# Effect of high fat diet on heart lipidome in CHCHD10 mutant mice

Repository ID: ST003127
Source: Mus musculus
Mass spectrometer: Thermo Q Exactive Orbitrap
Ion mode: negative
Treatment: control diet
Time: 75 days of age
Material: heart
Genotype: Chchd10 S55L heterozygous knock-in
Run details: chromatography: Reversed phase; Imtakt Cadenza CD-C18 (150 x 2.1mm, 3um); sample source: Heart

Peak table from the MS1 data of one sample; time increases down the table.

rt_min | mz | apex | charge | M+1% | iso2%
5.89 | 594.2824 | 6.0e4 | - | - | -
5.93 | 381.2320 | 1.8e5 | 1 | 21 | -
5.93 | 480.3100 | 1.1e5 | 1 | 24 | -
5.93 | 670.2898 | 5.0e4 | - | - | -
5.95 | 608.3194 | 3.2e5 | 1 | 29 | 8
5.95 | 295.2281 | 2.3e5 | 1 | 19 | 3
5.95 | 557.3212 | 1.7e5 | 1 | 29 | -
5.95 | 530.3023 | 9.5e4 | 1 | 23 | -
5.95 | 676.3066 | 8.9e4 | 1 | 28 | -
5.95 | 592.3039 | 6.5e4 | - | - | -
5.97 | 473.2831 | 2.3e5 | 1 | 31 | -
5.97 | 620.3225 | 9.3e4 | 1 | 20 | -
5.99 | 594.3419 | 9.1e4 | 1 | 37 | -
6.01 | 470.3490 | 3.5e5 | 1 | 26 | 5
6.01 | 538.3366 | 1.8e5 | 1 | 32 | -
6.01 | 616.3628 | 1.7e5 | 1 | 38 | 8
6.01 | 608.3575 | 1.6e5 | 1 | 33 | -
6.01 | 489.2782 | 1.6e5 | 1 | 26 | -
6.01 | 606.3246 | 6.7e4 | 1 | 27 | -
6.01 | 327.2544 | 5.0e4 | - | - | -
6.03 | 409.2363 | 3.7e5 | 1 | 20 | 4
6.03 | 425.2583 | 1.2e5 | 1 | 24 | -
6.03 | 426.3595 | 5.4e4 | 1 | 29 | -
6.05 | 554.2892 | 1.1e5 | 1 | 30 | -
6.05 | 585.3045 | 9.6e4 | 1 | 23 | -
6.07 | 469.2840 | 8.1e4 | - | - | -
6.07 | 556.3472 | 6.4e4 | - | - | -
6.09 | 583.3364 | 4.5e5 | 1 | 31 | 7
6.09 | 574.3937 | 3.3e5 | - | - | -
6.09 | 299.2591 | 2.8e5 | 1 | 21 | -
6.09 | 488.3593 | 2.6e5 | 1 | 27 | -
6.09 | 702.3215 | 2.3e5 | 1 | 33 | -
6.09 | 618.3184 | 1.8e5 | - | - | -
6.09 | 651.3260 | 1.1e5 | - | - | -
6.09 | 696.3056 | 1.1e5 | 1 | 46 | -
6.09 | 650.3078 | 9.3e4 | - | - | -
6.09 | 770.3088 | 7.7e4 | - | - | -
6.09 | 624.3059 | 7.5e4 | - | - | -
6.09 | 764.2916 | 6.2e4 | - | - | -
6.09 | 686.3051 | 5.9e4 | 1 | 69 | -
6.09 | 718.2951 | 5.7e4 | - | - | -
6.09 | 719.3137 | 5.3e4 | - | - | -
6.09 | 712.2765 | 5.2e4 | - | - | -
6.11 | 506.3251 | 3.0e5 | 1 | 27 | -
6.11 | 556.3174 | 2.5e5 | - | - | -
6.11 | 423.2516 | 1.2e5 | - | - | -
6.11 | 1087.6929 | 7.9e4 | - | - | -
6.11 | 513.3103 | 5.5e4 | - | - | -
6.11 | 1065.9945 | 5.3e4 | - | - | -
6.11 | 711.2725 | 5.3e4 | - | - | -
6.13 | 552.2942 | 1.1e5 | - | - | -
6.13 | 1078.6686 | 9.7e4 | 1 | 65 | -
6.13 | 714.2770 | 5.5e4 | 1 | 45 | -
6.15 | 1061.6794 | 4.4e5 | 1 | 59 | 16
6.15 | 625.3104 | 3.4e5 | 1 | 33 | -
6.15 | 460.2833 | 2.5e5 | 1 | 20 | -
6.15 | 1129.6653 | 1.9e5 | 1 | 52 | 14
6.15 | 1119.6265 | 1.3e5 | - | - | -
6.15 | 693.2953 | 1.2e5 | 1 | 39 | -
6.15 | 624.3519 | 1.0e5 | - | - | -
6.15 | 221.1543 | 5.2e4 | - | - | -
6.15 | 650.2603 | 5.1e4 | - | - | -
6.15 | 806.5008 | 4.4e4 | 1 | 51 | -
6.15 | 660.2605 | 4.4e4 | - | - | -
6.16 | 452.2782 | 4.7e5 | 1 | 25 | -
6.16 | 1052.6534 | 3.2e5 | 1 | 49 | 24
6.16 | 407.2203 | 2.5e5 | 1 | 27 | -
6.16 | 688.2605 | 2.1e5 | 1 | 33 | 34
6.16 | 1025.6349 | 1.9e5 | 1 | 46 | 45
6.16 | 686.2601 | 1.9e5 | - | - | -
6.16 | 435.2515 | 1.8e5 | 1 | 23 | -
6.16 | 1120.6371 | 1.7e5 | 1 | 60 | -
6.16 | 738.2766 | 1.7e5 | 1 | 26 | -
6.16 | 1530.9962 | 1.6e5 | 1 | 88 | -
6.16 | 1087.6331 | 1.2e5 | 1 | 82 | -
6.16 | 654.3118 | 1.1e5 | - | - | -
6.16 | 1188.6254 | 9.6e4 | 1 | 66 | -
6.16 | 681.4096 | 8.3e4 | - | - | -
6.16 | 820.5171 | 8.2e4 | - | - | -
6.16 | 754.2481 | 8.0e4 | - | - | -
6.16 | 1239.6235 | 7.4e4 | - | - | -
6.16 | 584.3574 | 7.2e4 | - | - | -
6.16 | 641.2830 | 5.9e4 | - | - | -
6.16 | 1187.6112 | 5.7e4 | - | - | -
6.16 | 947.6108 | 5.1e4 | - | - | -
6.16 | 614.2635 | 4.9e4 | - | - | -
6.18 | 592.3029 | 5.7e5 | - | - | -
6.18 | 624.2910 | 3.7e5 | - | - | -
6.18 | 670.2886 | 3.4e5 | 1 | 35 | -
6.18 | 598.2888 | 2.6e5 | 1 | 36 | 43
6.18 | 1171.6388 | 2.3e5 | 1 | 60 | -
6.18 | 660.2892 | 2.1e5 | 1 | 33 | -
6.18 | 744.2933 | 1.7e5 | 1 | 29 | -
6.18 | 685.2533 | 1.7e5 | - | - | -
6.18 | 1093.6203 | 1.3e5 | 1 | 54 | -
6.18 | 1165.6193 | 9.1e4 | 1 | 41 | -
6.18 | 640.2558 | 8.4e4 | - | - | -
6.18 | 841.3888 | 7.9e4 | - | - | -
6.18 | 1233.6056 | 7.9e4 | - | - | -
6.18 | 834.5323 | 7.8e4 | - | - | -
6.18 | 710.2440 | 7.7e4 | - | - | -
6.18 | 727.2647 | 7.6e4 | - | - | -
6.18 | 566.3100 | 7.6e4 | - | - | -
6.18 | 806.2636 | 7.4e4 | - | - | -
6.18 | 539.9986 | 7.3e4 | - | - | -
6.18 | 236.1051 | 7.0e4 | - | - | -
6.18 | 761.2807 | 7.0e4 | - | - | -
6.18 | 760.2671 | 6.9e4 | - | - | -
6.18 | 728.2758 | 6.8e4 | - | - | -
6.18 | 1155.6211 | 6.8e4 | - | - | -
6.18 | 708.2443 | 6.7e4 | - | - | -
6.18 | 753.2417 | 6.4e4 | - | - | -
6.18 | 628.3470 | 6.0e4 | - | - | -
6.18 | 821.2317 | 4.9e4 | - | - | -
6.20 | 528.3095 | 3.4e5 | 1 | 30 | -
6.20 | 325.2745 | 2.4e5 | 1 | 33 | -
6.20 | 692.2792 | 1.7e5 | - | - | -
6.20 | 638.3679 | 1.5e5 | 1 | 45 | -
6.20 | 307.2641 | 1.4e5 | - | - | -
6.20 | 496.3637 | 1.2e5 | - | - | -
6.20 | 666.2771 | 1.1e5 | - | - | -
6.20 | 351.2208 | 6.5e4 | - | - | -
6.20 | 615.2794 | 5.9e4 | - | - | -
6.20 | 677.2800 | 5.6e4 | - | - | -
6.20 | 822.2360 | 5.1e4 | - | - | -
6.20 | 627.3657 | 4.8e4 | - | - | -
6.20 | 755.2657 | 4.4e4 | - | - | -
6.22 | 646.3381 | 6.1e4 | - | - | -
6.22 | 812.2806 | 5.5e4 | - | - | -
6.24 | 269.2121 | 4.5e5 | 1 | 13 | -
6.24 | 321.2104 | 1.1e5 | - | - | -
6.24 | 433.2356 | 8.0e4 | - | - | -
6.24 | 1153.6939 | 7.1e4 | - | - | -
6.24 | 582.3620 | 4.9e4 | - | - | -
6.26 | 1068.7223 | 4.7e5 | 1 | 47 | 24
6.26 | 1136.7099 | 1.9e5 | 1 | 41 | -
6.26 | 1085.7126 | 1.1e5 | 1 | 52 | -
6.26 | 695.9949 | 5.3e4 | - | - | -
6.26 | 1120.6919 | 5.1e4 | - | - | -
6.26 | 639.3436 | 4.9e4 | - | - | -
6.26 | 853.5760 | 4.7e4 | - | - | -
6.28 | 625.3619 | 3.5e5 | 1 | 40 | -
6.28 | 657.3517 | 3.0e5 | - | - | -
6.28 | 703.3493 | 2.4e5 | 1 | 31 | -
6.28 | 1169.7683 | 2.3e5 | 1 | 52 | -
6.28 | 631.3490 | 1.8e5 | 1 | 25 | 32
6.28 | 1013.7295 | 1.8e5 | 1 | 67 | -
6.28 | 640.3711 | 1.4e5 | - | - | -
6.28 | 771.3368 | 1.2e5 | - | - | -
6.28 | 777.3522 | 1.1e5 | 1 | 48 | -
6.28 | 725.3392 | 1.1e5 | - | - | -
6.28 | 589.3737 | 1.1e5 | - | - | -
6.28 | 721.3204 | 1.0e5 | 1 | 33 | 61
6.28 | 696.3045 | 9.2e4 | - | - | -
6.28 | 699.3368 | 8.2e4 | - | - | -
6.28 | 718.3151 | 8.0e4 | - | - | -
6.28 | 617.4163 | 6.5e4 | - | - | -
6.28 | 1186.7559 | 6.5e4 | - | - | -
6.28 | 839.3228 | 5.9e4 | - | - | -
6.28 | 714.4703 | 4.6e4 | - | - | -
6.30 | 709.3653 | 5.0e5 | 1 | 33 | 4
6.30 | 593.3034 | 5.0e5 | 1 | 31 | -
6.30 | 484.3314 | 2.4e5 | - | - | -
6.30 | 592.3620 | 2.1e5 | 1 | 38 | -
6.30 | 658.3690 | 2.0e5 | 1 | 48 | -
6.30 | 556.3181 | 1.9e5 | - | - | -
6.30 | 1162.7264 | 1.4e5 | 1 | 70 | -
6.30 | 1006.6852 | 1.2e5 | 1 | 36 | -
6.30 | 1118.7744 | 1.0e5 | 1 | 78 | -
6.30 | 521.2831 | 9.6e4 | 1 | 35 | -
6.30 | 719.3177 | 9.2e4 | - | - | -
6.30 | 726.3560 | 8.8e4 | - | - | -
6.30 | 1100.7754 | 8.5e4 | - | - | -
6.30 | 651.3250 | 7.5e4 | - | - | -
6.30 | 571.3774 | 7.4e4 | - | - | -
6.30 | 1237.7560 | 7.3e4 | 1 | 65 | -
6.30 | 1111.7279 | 6.6e4 | - | - | -
6.30 | 1088.6974 | 6.5e4 | - | - | -
6.30 | 687.3706 | 6.3e4 | - | - | -
6.30 | 1081.7157 | 6.1e4 | - | - | -
6.30 | 1230.7135 | 6.1e4 | - | - | -
6.30 | 512.3628 | 5.9e4 | - | - | -
6.30 | 1091.7539 | 5.9e4 | - | - | -
6.30 | 760.3246 | 5.3e4 | - | - | -
6.30 | 592.3252 | 5.3e4 | - | - | -
6.30 | 573.0353 | 4.4e4 | - | - | -
6.30 | 686.3042 | 4.4e4 | - | - | -
6.32 | 634.3336 | 5.9e5 | 1 | 34 | 9
6.32 | 1094.7384 | 3.3e5 | 1 | 68 | 19
6.32 | 599.3198 | 2.7e5 | 1 | 27 | -
6.32 | 618.3179 | 1.6e5 | - | - | -
6.32 | 693.3480 | 1.2e5 | 1 | 41 | -
6.32 | 457.2783 | 1.2e5 | - | - | -
6.32 | 507.3284 | 1.0e5 | - | - | -
6.32 | 650.3074 | 8.4e4 | - | - | -
6.32 | 714.2775 | 5.6e4 | - | - | -
6.32 | 787.3057 | 5.3e4 | - | - | -
6.32 | 793.3262 | 4.9e4 | - | - | -
6.32 | 271.0459 | 4.5e4 | - | - | -
6.34 | 548.3014 | 1.7e5 | 1 | 42 | -
6.34 | 702.3201 | 1.5e5 | 1 | 33 | -
6.34 | 584.3387 | 1.1e5 | - | - | -
6.34 | 558.3144 | 5.5e4 | - | - | -
6.34 | 650.9492 | 4.8e4 | - | - | -
6.34 | 770.3082 | 4.8e4 | - | - | -
6.36 | 980.6707 | 3.3e5 | 1 | 55 | 21
6.36 | 713.3520 | 2.4e5 | 1 | 39 | -
6.36 | 973.6265 | 1.8e5 | 1 | 44 | -
6.36 | 536.2995 | 7.9e4 | - | - | -
6.36 | 1048.6586 | 7.4e4 | 1 | 53 | -
6.36 | 362.8751 | 4.5e4 | - | - | -
6.38 | 665.3609 | 1.3e5 | 1 | 36 | -
6.38 | 550.2559 | 1.1e5 | - | - | -
6.38 | 905.5642 | 1.0e5 | 1 | 54 | -
6.38 | 536.2389 | 9.6e4 | - | - | -
6.38 | 927.5466 | 9.3e4 | - | - | -
6.38 | 572.2375 | 8.5e4 | - | - | -
6.38 | 947.6110 | 5.1e4 | 1 | 80 | -
6.38 | 552.2031 | 5.0e4 | - | - | -
6.38 | 604.2272 | 4.5e4 | - | - | -
6.40 | 537.2564 | 3.1e5 | 1 | 24 | -
6.40 | 588.2533 | 2.2e5 | 1 | 30 | -
6.40 | 582.2366 | 1.0e5 | 1 | 28 | -
6.40 | 510.2369 | 9.9e4 | - | - | -
6.40 | 556.3034 | 6.6e4 | - | - | -
6.42 | 687.3065 | 1.0e5 | - | - | -
6.42 | 650.2241 | 7.5e4 | - | - | -
6.42 | 656.2408 | 7.2e4 | 1 | 32 | -
6.42 | 605.2448 | 5.1e4 | - | - | -
6.46 | 295.2278 | 2.2e5 | 1 | 21 | -
6.46 | 960.6054 | 1.1e5 | 1 | 47 | -
6.46 | 395.2471 | 7.0e4 | - | - | -
6.46 | 976.4030 | 5.1e4 | - | - | -
6.48 | 938.6242 | 1.3e5 | 1 | 58 | -
6.48 | 664.4196 | 1.3e5 | 1 | 43 | -
6.48 | 655.2500 | 6.0e4 | - | - | -
6.48 | 666.3983 | 5.6e4 | 1 | 58 | -
6.50 | 543.2964 | 3.0e5 | 1 | 25 | 29
6.50 | 605.2974 | 2.3e5 | 1 | 28 | -
6.50 | 1061.6520 | 2.0e5 | 1 | 43 | -
6.50 | 638.3044 | 1.8e5 | 1 | 23 | -
6.50 | 585.2622 | 1.8e5 | 1 | 31 | 37
6.50 | 683.2826 | 1.7e5 | - | - | -
6.50 | 1013.7297 | 1.4e5 | 1 | 46 | -
6.50 | 626.2659 | 1.3e5 | - | - | -
6.50 | 1078.6404 | 1.2e5 | - | - | -
6.50 | 584.3574 | 1.1e5 | 1 | 41 | -
6.50 | 574.3166 | 1.1e5 | - | - | -
6.50 | 489.2768 | 1.1e5 | 1 | 22 | -
6.50 | 1006.6867 | 1.0e5 | 1 | 58 | -
6.50 | 992.6591 | 1.0e5 | - | - | -
6.50 | 1480.0067 | 8.9e4 | 1 | 68 | -
6.50 | 627.2692 | 8.7e4 | 1 | 57 | -
6.50 | 673.2833 | 7.5e4 | - | - | -
6.50 | 1113.6204 | 7.0e4 | - | - | -
6.50 | 549.3080 | 6.5e4 | - | - | -
6.50 | 685.3568 | 6.3e4 | - | - | -
6.50 | 690.0047 | 6.3e4 | - | - | -
6.50 | 1501.9880 | 6.2e4 | - | - | -
6.50 | 698.2470 | 6.1e4 | - | - | -
6.50 | 610.2023 | 5.9e4 | 1 | 29 | -
6.50 | 653.2505 | 5.8e4 | - | - | -
6.50 | 706.2902 | 5.1e4 | - | - | -
6.50 | 632.2865 | 4.9e4 | - | - | -
6.50 | 1051.6244 | 4.7e4 | - | - | -
6.50 | 559.2701 | 4.4e4 | - | - | -
6.51 | 583.3152 | 3.8e5 | 1 | 30 | -
6.51 | 615.2954 | 3.6e5 | 1 | 34 | 6
6.51 | 447.0921 | 2.7e5 | 1 | 28 | 8
6.51 | 569.2969 | 2.4e5 | - | - | -
6.51 | 231.9316 | 2.3e5 | - | - | -
6.51 | 689.3005 | 2.3e5 | 1 | 24 | -
6.51 | 401.0864 | 2.0e5 | 1 | 24 | -
6.51 | 552.3186 | 1.8e5 | - | - | -
6.51 | 970.6768 | 1.8e5 | - | - | -
6.51 | 637.2868 | 1.5e5 | - | - | -
6.51 | 630.2614 | 1.0e5 | - | - | -
6.51 | 832.4012 | 9.9e4 | - | - | -
6.51 | 611.2842 | 9.9e4 | - | - | -
6.51 | 1009.6384 | 8.7e4 | 1 | 76 | -
6.51 | 288.2918 | 7.6e4 | - | - | -
6.51 | 631.2636 | 7.1e4 | - | - | -
6.51 | 1123.6220 | 7.1e4 | - | - | -
6.51 | 1055.6345 | 6.2e4 | - | - | -
6.51 | 439.2733 | 5.9e4 | - | - | -
6.51 | 1024.5949 | 5.8e4 | - | - | -
6.51 | 757.2880 | 5.5e4 | - | - | -
6.51 | 485.0601 | 4.9e4 | - | - | -
6.53 | 546.2813 | 4.5e5 | 1 | 24 | -
6.53 | 964.6385 | 4.3e5 | 1 | 49 | 15
6.53 | 986.6211 | 2.1e5 | 1 | 55 | 12
6.53 | 563.2720 | 1.8e5 | 1 | 32 | -
6.53 | 592.3619 | 1.7e5 | 1 | 34 | -
6.53 | 329.0468 | 1.1e5 | - | - | -
6.53 | 586.2895 | 1.0e5 | - | - | -
6.53 | 483.3254 | 8.0e4 | - | - | -
6.53 | 633.2682 | 8.0e4 | 1 | 61 | -
6.53 | 705.2748 | 7.6e4 | - | - | -
6.53 | 1054.6088 | 6.2e4 | - | - | -
6.53 | 608.2521 | 6.1e4 | - | - | -
6.53 | 225.0402 | 5.4e4 | - | - | -
6.53 | 683.3414 | 5.4e4 | - | - | -
6.53 | 1071.5988 | 5.3e4 | - | - | -
6.53 | 598.2527 | 4.6e4 | - | - | -
6.55 | 562.2551 | 7.6e4 | - | - | -
6.55 | 506.2888 | 6.8e4 | - | - | -
6.55 | 576.2709 | 6.3e4 | - | - | -
6.55 | 445.2784 | 5.0e4 | - | - | -
6.57 | 1107.6468 | 1.5e5 | - | - | -
6.57 | 1085.6644 | 1.2e5 | 1 | 40 | -
6.57 | 265.1477 | 5.6e4 | - | - | -
6.57 | 536.2530 | 5.5e4 | - | - | -
6.57 | 819.2558 | 5.4e4 | 1 | 65 | -
6.59 | 699.2471 | 8.2e4 | - | - | -
6.59 | 803.2825 | 7.8e4 | 1 | 34 | -
6.59 | 751.2701 | 7.5e4 | - | - | -
6.59 | 248.9218 | 5.4e4 | - | - | -
6.59 | 700.2734 | 5.2e4 | - | - | -
6.61 | 684.2988 | 2.7e5 | 1 | 30 | 11
6.61 | 735.2957 | 2.4e5 | - | - | -
6.61 | 697.3569 | 2.3e5 | 1 | 33 | 16
6.61 | 729.2786 | 1.3e5 | 1 | 36 | -
6.61 | 645.3351 | 1.2e5 | 1 | 36 | -
6.61 | 719.2795 | 1.0e5 | 1 | 27 | -
6.61 | 657.2792 | 1.0e5 | 1 | 26 | 34
6.61 | 1199.6482 | 9.5e4 | 1 | 58 | -
6.61 | 1221.6301 | 7.4e4 | 1 | 64 | -
6.61 | 592.3242 | 7.2e4 | 1 | 31 | -
6.61 | 752.2840 | 6.9e4 | - | - | -
6.61 | 437.2461 | 6.7e4 | - | - | -
6.61 | 797.2661 | 6.0e4 | - | - | -
6.61 | 942.1026 | 5.3e4 | - | - | -
6.63 | 695.4285 | 1.1e5 | 1 | 55 | -
6.63 | 614.2688 | 1.1e5 | - | - | -
6.63 | 511.3043 | 6.3e4 | - | - | -
6.63 | 698.2391 | 6.2e4 | - | - | -
6.63 | 564.3308 | 5.5e4 | - | - | -
6.65 | 680.4140 | 4.9e4 | - | - | -
6.67 | 663.3069 | 1.3e5 | 1 | 30 | -
6.67 | 609.2777 | 6.5e4 | - | - | -
6.69 | 681.2967 | 2.8e5 | 1 | 40 | -
6.69 | 671.2678 | 2.1e5 | 1 | 29 | 28
6.69 | 1095.5916 | 1.1e5 | 1 | 69 | 24
6.73 | 475.2460 | 5.5e4 | 1 | 27 | -
6.75 | 390.2685 | 6.1e5 | 1 | 21 | 3
6.75 | 526.3516 | 3.7e5 | 1 | 27 | 7
6.75 | 550.3516 | 7.0e4 | 1 | 30 | -
6.75 | 680.2971 | 5.5e4 | - | - | -
6.75 | 594.3401 | 4.8e4 | - | - | -
6.75 | 458.2562 | 4.7e4 | 1 | 40 | -
6.77 | 689.3227 | 4.5e5 | 1 | 42 | 10
6.77 | 706.3139 | 1.4e5 | 1 | 40 | 11
6.77 | 757.3110 | 8.7e4 | - | - | -
6.77 | 624.3361 | 8.6e4 | - | - | -
6.77 | 679.2946 | 6.5e4 | - | - | -
6.77 | 741.2936 | 6.3e4 | 1 | 42 | -
6.77 | 705.2965 | 4.7e4 | - | - | -
6.77 | 719.3114 | 4.7e4 | 1 | 31 | -
6.77 | 571.3369 | 4.5e4 | 1 | 35 | -
6.79 | 751.2943 | 5.5e4 | - | - | -
6.79 | 504.3095 | 4.9e4 | 1 | 25 | -
6.81 | 544.2723 | 7.7e4 | - | - | -
6.81 | 779.2919 | 4.9e4 | 1 | 34 | -
6.81 | 978.4196 | 4.8e4 | 1 | 38 | -
6.85 | 725.3891 | 8.5e4 | 1 | 37 | -
6.87 | 580.3624 | 4.7e4 | 1 | 32 | -
6.89 | 552.3677 | 1.6e5 | 1 | 29 | -
6.89 | 694.4308 | 1.4e5 | 1 | 44 | 12
6.89 | 521.2615 | 1.2e5 | 1 | 30 | -
6.89 | 572.2588 | 1.2e5 | 1 | 21 | -
6.91 | 511.3043 | 3.9e5 | 1 | 30 | 5
6.91 | 504.2714 | 3.1e5 | 1 | 28 | -
6.91 | 508.3047 | 8.0e4 | 1 | 33 | -
6.91 | 534.2614 | 4.6e4 | 1 | 24 | -
6.91 | 589.2510 | 4.5e4 | 1 | 31 | -
6.97 | 715.3384 | 4.9e4 | 1 | 41 | -
6.99 | 647.3509 | 5.4e5 | 1 | 37 | 7
6.99 | 283.2644 | 2.7e5 | 1 | 19 | -
6.99 | 472.3647 | 1.6e5 | 1 | 30 | -
6.99 | 540.3526 | 8.2e4 | 1 | 32 | -
7.03 | 466.2941 | 2.1e5 | 1 | 26 | -
7.05 | 530.2869 | 1.9e5 | 1 | 26 | -
7.05 | 438.2999 | 9.3e4 | 1 | 23 | -
7.05 | 598.2744 | 6.2e4 | 1 | 28 | -
7.07 | 309.2802 | 3.2e5 | 1 | 20 | -
7.07 | 498.3806 | 2.4e5 | 1 | 30 | 5
7.07 | 566.3685 | 1.2e5 | 1 | 26 | -
7.07 | 547.2778 | 7.6e4 | 1 | 23 | -
7.09 | 473.3098 | 1.6e5 | 1 | 41 | -
7.09 | 527.2817 | 1.0e5 | 1 | 33 | -
7.11 | 498.1926 | 4.4e4 | 1 | 31 | -
7.15 | 271.2282 | 2.3e5 | 1 | 24 | -
7.15 | 508.3411 | 5.1e4 | - | - | -
7.15 | 622.3733 | 4.5e4 | 1 | 37 | -
7.17 | 636.3510 | 2.3e5 | 1 | 30 | 6
7.17 | 636.3896 | 1.5e5 | 1 | 36 | 9
7.17 | 585.3526 | 1.1e5 | 1 | 29 | -
7.17 | 704.3385 | 7.8e4 | 1 | 35 | -
7.17 | 558.3339 | 6.2e4 | 1 | 26 | 32
7.19 | 464.3159 | 6.5e4 | 1 | 28 | -
